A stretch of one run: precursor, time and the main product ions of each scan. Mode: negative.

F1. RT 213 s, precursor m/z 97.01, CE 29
(96.66,100)|(52.74,3)

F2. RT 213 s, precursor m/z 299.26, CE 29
(282.02,10)|(281.04,37)|(278.73,2)|(277.74,2)|(276.59,7)|(264.05,5)|(263.12,54)|(237.15,4)|(230.22,4)|(220.03,5)|(219.02,23)|(211.06,11)|(202.09,10)|(200.98,100)|(199.03,4)|(193.13,8)|(192.44,2)|(183.97,9)|(183.08,83)|(182.18,6)|(180.88,25)|(170.79,4)|(169.07,4)|(167.01,8)|(164.93,10)|(156.97,6)|(154.95,14)|(149.11,23)|(146.91,2)|(144.07,3)|(142.89,27)|(138.82,9)|(124.94,2)|(120.96,5)|(96.88,8)|(94.85,3)

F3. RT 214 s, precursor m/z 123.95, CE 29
(123.89,27)|(104.88,7)|(90.85,3)|(79.64,77)|(78.81,13)|(61.81,100)|(61.21,5)|(59.81,5)

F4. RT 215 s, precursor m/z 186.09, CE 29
(185.97,12)|(170.88,7)|(168.87,15)|(167.96,47)|(166.84,100)|(166.06,47)|(165.35,13)|(154.91,16)|(154.01,10)|(153.03,5)|(148.93,22)|(147.93,40)|(146.84,45)|(145.99,12)|(142.91,8)|(141.89,9)|(140.81,32)|(139.90,12)|(135.93,9)|(135.00,9)|(134.13,8)|(125.87,7)|(124.93,53)|(123.80,49)|(122.85,17)|(121.86,10)|(120.71,6)|(116.97,11)|(115.93,17)|(110.75,5)|(93.88,4)|(92.85,14)|(91.89,30)|(90.94,13)|(90.00,7)|(88.90,5)

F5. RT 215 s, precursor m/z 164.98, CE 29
(165.01,35)|(149.91,9)|(148.74,50)|(148.00,12)|(146.91,100)|(137.86,3)|(136.85,94)|(135.92,25)|(135.01,6)|(133.83,7)|(132.94,20)|(131.90,4)|(121.89,8)|(120.88,30)|(119.99,14)|(118.93,7)|(117.87,7)|(117.05,4)|(103.68,4)|(102.87,9)|(101.88,15)|(100.95,21)|(99.90,4)|(92.82,20)|(91.76,4)|(90.74,8)|(86.80,7)|(83.83,4)|(75.91,9)|(74.84,22)|(73.74,21)|(72.81,3)|(70.81,5)|(60.67,6)|(59.83,4)|(58.68,4)

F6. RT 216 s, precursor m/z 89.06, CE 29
(88.73,100)|(75.02,1)

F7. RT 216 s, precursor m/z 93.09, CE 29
(92.69,100)|(60.92,1)

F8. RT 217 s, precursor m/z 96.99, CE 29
(96.72,100)|(52.74,3)

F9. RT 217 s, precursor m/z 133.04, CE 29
(132.88,100)|(114.81,3)|(113.94,1)|(100.85,1)

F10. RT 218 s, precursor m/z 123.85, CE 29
(123.85,43)|(104.89,6)|(79.70,70)|(78.60,3)|(61.70,100)|(59.86,4)

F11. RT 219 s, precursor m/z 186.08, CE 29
(186.19,13)|(170.84,5)|(168.94,8)|(167.97,60)|(166.85,100)|(165.83,30)|(155.98,6)|(154.84,18)|(153.86,16)|(148.88,11)|(147.94,41)|(146.81,44)|(145.95,18)|(145.26,5)|(143.07,11)|(142.21,12)|(140.94,34)|(140.19,12)|(134.99,9)|(125.95,5)|(124.88,59)|(123.88,37)|(122.97,19)|(121.75,11)|(116.92,9)|(115.87,25)|(114.84,8)|(110.75,8)|(103.93,5)|(102.88,6)|(93.89,6)|(92.74,29)|(91.95,32)|(90.86,20)|(90.20,12)|(88.84,9)

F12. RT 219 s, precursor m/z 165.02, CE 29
(164.89,28)|(149.91,11)|(148.82,52)|(147.95,23)|(146.91,100)|(145.83,4)|(144.90,3)|(138.06,4)|(136.95,76)|(135.92,33)|(133.96,11)|(132.97,17)|(131.93,5)|(121.81,3)|(120.89,28)|(119.78,7)|(118.89,6)|(118.02,4)|(105.97,3)|(103.77,3)|(102.91,11)|(101.80,18)|(100.83,15)|(99.66,5)|(92.87,12)|(91.88,2)|(90.60,9)|(88.98,4)|(86.84,8)|(83.82,4)|(75.77,5)|(74.86,14)|(73.65,23)|(71.81,3)|(60.79,5)|(59.77,5)

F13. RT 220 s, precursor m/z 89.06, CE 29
(88.76,100)|(87.91,24)

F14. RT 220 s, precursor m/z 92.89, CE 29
(92.79,100)|(90.05,1)|(71.99,1)

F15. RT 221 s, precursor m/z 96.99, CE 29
(96.63,100)|(52.63,3)

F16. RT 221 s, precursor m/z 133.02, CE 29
(132.92,100)|(114.92,3)|(88.93,1)

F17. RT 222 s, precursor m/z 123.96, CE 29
(123.84,43)|(104.94,7)|(103.94,2)|(91.74,2)|(90.60,3)|(79.89,58)|(79.19,26)|(61.73,100)|(59.82,4)

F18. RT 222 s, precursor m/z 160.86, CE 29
(160.94,21)|(142.93,10)|(141.83,3)|(133.01,22)|(132.36,7)|(130.90,27)|(129.82,6)|(129.02,3)|(117.89,3)|(116.58,100)|(114.89,5)|(112.87,14)|(100.93,13)|(100.29,4)|(98.72,4)|(96.67,12)|(88.82,10)|(86.86,5)|(84.86,5)|(82.79,6)|(72.81,17)|(58.81,6)

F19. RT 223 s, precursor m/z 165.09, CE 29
(164.95,36)|(149.89,22)|(148.86,61)|(147.75,18)|(146.79,100)|(137.85,5)|(136.90,90)|(135.98,22)|(133.84,19)|(132.82,24)|(131.88,9)|(121.84,6)|(120.85,31)|(119.93,4)|(118.96,4)|(117.99,6)|(114.87,5)|(105.87,4)|(102.91,9)|(101.77,24)|(100.78,19)|(99.93,4)|(92.82,14)|(91.85,6)|(88.80,4)|(87.78,4)|(86.71,14)|(84.59,4)|(83.41,6)|(75.81,6)|(74.91,17)|(73.76,20)|(72.91,5)|(71.90,4)|(60.83,4)|(59.73,6)

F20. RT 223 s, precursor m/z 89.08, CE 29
(88.76,100)|(74.91,1)|(58.90,1)

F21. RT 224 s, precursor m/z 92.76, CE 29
(92.83,100)|(91.95,15)

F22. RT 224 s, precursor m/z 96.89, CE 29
(96.60,100)|(52.68,2)

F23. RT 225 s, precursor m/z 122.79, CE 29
(122.79,100)|(104.88,2)|(103.78,2)|(97.04,1)|(94.55,1)|(90.75,2)|(77.80,3)|(66.92,1)|(59.66,4)|(58.91,2)

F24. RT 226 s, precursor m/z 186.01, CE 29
(185.77,10)|(170.50,5)|(169.02,8)|(168.04,57)|(166.94,100)|(165.88,37)|(165.02,8)|(157.01,6)|(154.84,10)|(153.79,6)|(152.92,7)|(148.93,13)|(147.99,39)|(147.00,49)|(145.96,9)|(141.97,9)|(140.96,29)|(139.72,10)|(135.86,8)|(134.87,13)|(125.02,47)|(123.89,38)|(122.92,23)|(121.91,14)|(120.83,4)|(116.83,10)|(115.88,10)|(114.85,8)|(110.69,6)|(103.84,5)|(92.76,20)|(91.73,25)|(90.70,12)|(89.68,4)|(88.78,6)|(73.86,5)

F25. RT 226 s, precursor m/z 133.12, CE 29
(132.85,100)|(118.85,1)|(114.88,2)|(114.05,1)|(100.86,1)|(88.86,1)|(87.91,1)

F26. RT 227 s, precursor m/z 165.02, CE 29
(165.02,26)|(149.78,7)|(148.80,47)|(148.05,16)|(146.96,100)|(137.86,3)|(136.88,92)|(135.87,24)|(134.90,4)|(133.87,9)|(132.87,30)|(131.75,6)|(122.01,4)|(120.83,24)|(119.87,6)|(118.98,6)|(117.90,7)|(116.99,2)|(102.83,8)|(101.95,22)|(100.85,21)|(100.04,5)|(92.86,9)|(91.80,3)|(90.85,6)|(86.70,12)|(83.82,5)|(75.96,6)|(74.83,15)|(73.91,17)|(72.70,4)|(71.76,3)|(70.78,3)|(61.03,4)|(59.96,7)|(58.87,4)

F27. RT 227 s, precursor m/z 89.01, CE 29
(88.76,100)|(87.90,25)

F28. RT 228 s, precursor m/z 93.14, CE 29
(72.99,100)

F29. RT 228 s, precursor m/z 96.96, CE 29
(96.70,100)|(52.66,3)

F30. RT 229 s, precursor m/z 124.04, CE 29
(123.89,48)|(104.90,7)|(103.86,3)|(90.67,2)|(79.65,66)|(61.77,100)|(59.77,3)

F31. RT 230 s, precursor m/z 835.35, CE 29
(804.40,23)|(803.36,100)|(772.50,5)|(771.38,19)|(712.38,3)

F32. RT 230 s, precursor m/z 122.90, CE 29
(122.81,100)|(110.95,1)|(104.79,3)|(103.90,3)|(95.00,1)|(93.98,1)|(90.78,3)|(77.90,4)|(59.74,3)

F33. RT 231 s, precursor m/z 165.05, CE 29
(164.91,29)|(149.88,12)|(148.80,47)|(148.01,24)|(146.89,100)|(137.93,6)|(136.94,87)|(135.93,30)|(135.23,3)|(133.94,6)|(132.93,28)|(131.85,9)|(121.81,5)|(120.99,23)|(120.15,12)|(118.94,9)|(117.96,5)|(114.92,3)|(105.84,9)|(105.03,7)|(102.77,12)|(101.84,16)|(100.89,11)|(100.02,9)|(92.93,12)|(91.76,6)|(90.84,5)|(87.92,3)|(86.81,11)|(75.92,9)|(74.86,11)|(73.92,26)|(72.89,3)|(71.78,5)|(60.75,4)|(59.71,9)

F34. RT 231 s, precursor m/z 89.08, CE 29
(88.80,100)|(87.84,18)

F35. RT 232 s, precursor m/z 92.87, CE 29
(92.79,100)|(90.91,1)|(74.00,1)|(71.93,1)

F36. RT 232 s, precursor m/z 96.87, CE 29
(96.66,100)|(52.63,4)

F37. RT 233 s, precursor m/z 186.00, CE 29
(185.97,13)|(170.87,8)|(168.94,6)|(167.90,57)|(166.87,100)|(165.90,51)|(165.14,9)|(157.93,6)|(155.02,18)|(154.14,10)|(148.94,19)|(148.03,48)|(146.92,58)|(145.88,15)|(142.86,4)|(141.87,13)|(140.82,50)|(139.90,10)|(134.93,4)|(124.99,53)|(123.93,35)|(122.79,23)|(121.96,15)|(120.84,5)|(119.75,4)|(116.83,14)|(115.87,16)|(114.65,5)|(110.24,5)|(109.08,6)|(103.88,5)|(92.79,29)|(91.77,33)|(90.73,25)|(89.82,12)|(88.95,9)

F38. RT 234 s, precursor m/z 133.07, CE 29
(132.95,100)|(114.82,3)|(100.96,1)|(87.93,1)

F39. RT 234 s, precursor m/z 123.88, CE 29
(123.84,38)|(104.86,6)|(90.82,3)|(79.65,76)|(78.62,7)|(61.79,100)|(59.85,2)

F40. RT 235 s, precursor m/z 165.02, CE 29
(164.89,34)|(149.84,10)|(148.85,61)|(147.98,13)|(146.89,100)|(146.26,15)|(137.92,4)|(136.92,90)|(135.74,25)|(133.84,13)|(132.88,37)|(131.74,12)|(121.96,9)|(120.78,21)|(120.02,8)|(119.11,8)|(117.81,6)|(113.91,2)|(112.11,2)|(104.90,3)|(103.85,4)|(102.72,10)|(101.84,17)|(100.72,18)|(99.79,9)|(92.78,23)|(90.87,3)|(87.97,3)|(86.92,12)|(83.88,7)|(75.82,7)|(74.61,21)|(73.78,17)|(71.77,4)|(60.83,6)|(59.81,6)

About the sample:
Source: Nicotiana tabacum
Preparation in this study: Lyophilized leaf (6 mg) extracted in methanol with recovery standards on a MicroLab STAR system; split for LC and GC. LC-MS on Thermo LTQ in positive and negative ion modes.
Strain: White Burley
Method: LC-MS negative ion mode, Thermo LTQ
Material: leaf
Dataset: M-CMV infected Nicotiana tabacum
